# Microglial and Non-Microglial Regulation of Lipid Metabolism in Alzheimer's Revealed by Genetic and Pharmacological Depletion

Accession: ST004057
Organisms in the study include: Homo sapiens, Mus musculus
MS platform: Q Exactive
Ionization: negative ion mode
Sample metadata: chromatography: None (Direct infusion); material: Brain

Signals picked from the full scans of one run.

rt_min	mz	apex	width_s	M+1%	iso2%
0.25	768.953	1.5e5	23	-	-
0.25	778.474	1.3e5	39	-	-
0.25	780.512	1.3e5	24	-	-
0.25	967.920	1.2e5	17	-	-
0.25	752.958	1.0e5	27	-	-
0.26	759.937	2.6e5	25	-	-
0.26	684.942	1.9e5	29	-	-
0.26	793.434	1.5e5	25	-	-
0.26	933.918	1.3e5	35	-	-
0.26	959.921	1.0e5	20	-	-
0.26	737.532	1.0e5	27	-	-
0.26	831.545	9.1e4	2	-	-
0.26	820.621	8.9e4	4	-	-
0.26	817.612	8.4e4	5	-	-
0.27	893.427	1.1e5	17	-	-
0.29	909.926	1.4e5	25	-	-
0.29	776.937	1.1e5	15	-	-
0.29	953.932	8.7e4	7	-	-
0.29	783.928	8.7e4	9	-	-
0.29	734.952	8.6e4	18	-	-
0.29	586.494	1.4e6	48	-	-
0.29	576.445	7.6e5	48	-	-
0.29	992.918	1.8e5	28	-	-
0.29	917.924	1.4e5	13	-	-
0.30	717.937	2.2e5	25	-	-
0.30	876.426	1.6e5	13	-	-
0.30	684.955	1.1e5	36	-	-
0.30	815.552	9.8e4	21	-	-
0.30	780.564	9.3e4	31	-	-
0.30	701.943	9.1e4	22	-	-
0.30	888.554	8.8e4	48	-	-
0.31	760.439	9.5e4	13	-	-
0.32	874.928	9.8e4	3	-	-
0.33	559.950	4.1e5	19	-	-
0.33	842.929	3.4e5	28	-	-
0.33	725.934	3.2e5	35	-	-
0.33	676.944	2.2e5	13	-	-
0.33	634.945	2.0e5	20	-	-
0.33	542.949	2.0e5	27	-	-
0.33	808.927	2.0e5	5	-	-
0.33	943.423	1.3e5	15	-	-
0.33	651.946	1.3e5	27	-	-
0.33	784.933	1.2e5	19	-	-
0.33	682.474	1.2e5	40	-	-
0.33	767.396	1.1e5	38	-	-
0.33	808.558	9.9e4	5	-	-
0.33	753.500	9.6e4	29	-	-
0.33	676.439	8.7e4	5	-	-
0.33	584.961	8.5e4	5	-	-
0.33	966.921	8.5e4	4	-	-
0.34	775.931	3.3e5	35	-	-
0.34	750.932	1.5e5	6	-	-
0.34	809.503	1.5e5	42	-	-
0.34	793.530	1.1e5	38	-	-
0.34	588.501	1.1e5	42	-	-
0.34	501.955	8.6e4	10	-	-
0.34	902.517	8.5e4	45	-	-
0.35	593.447	1.1e5	6	-	-
0.36	791.936	9.3e4	3	-	-
0.36	598.494	6.3e5	48	-	-
0.36	798.555	2.9e5	19	-	-
0.36	975.917	2.8e5	26	-	-
0.36	629.488	2.0e5	42	-	-
0.36	941.916	1.8e5	21	-	-
0.36	625.940	1.5e5	25	-	-
0.36	843.527	1.3e5	35	-	-
0.36	660.445	1.1e5	10	-	-
0.36	737.393	1.1e5	37	-	-
0.36	974.916	1.0e5	7	-	-
0.36	909.545	9.7e4	21	-	-
0.36	784.949	9.7e4	16	-	-
0.36	629.544	9.7e4	43	-	-
0.36	926.927	9.1e4	3	-	-
0.36	813.538	9.0e4	31	-	-
0.36	813.517	8.8e4	6	-	-
0.37	802.512	1.1e6	42	-	-
0.37	577.438	6.1e5	48	-	-
0.37	587.497	5.2e5	48	-	-
0.37	792.932	3.7e5	34	-	-
0.37	958.916	3.2e5	10	-	-
0.37	875.924	3.2e5	35	-	-
0.37	908.920	2.7e5	31	-	-
0.37	884.533	2.2e5	48	-	-
0.37	675.937	2.2e5	8	-	-
0.37	787.526	2.1e5	7	-	-
0.37	660.539	1.9e5	43	-	-
0.37	643.444	1.3e5	35	-	-
0.37	987.914	1.1e5	17	-	-
0.37	825.520	9.8e4	20	-	-
0.37	691.941	8.9e4	6	-	-
0.37	809.428	8.6e4	5	-	-
0.37	839.635	8.4e4	2	-	-
0.38	627.376	1.4e5	38	-	-
0.38	832.498	8.7e4	22	-	-
0.40	602.506	5.0e5	48	-	-
0.41	787.527	1.9e5	3	-	-
0.41	821.625	1.0e5	41	-	-
0.41	834.946	8.4e4	8	-	-
0.41	909.422	8.3e4	16	-	-
0.42	909.545	1.1e5	24	-	-
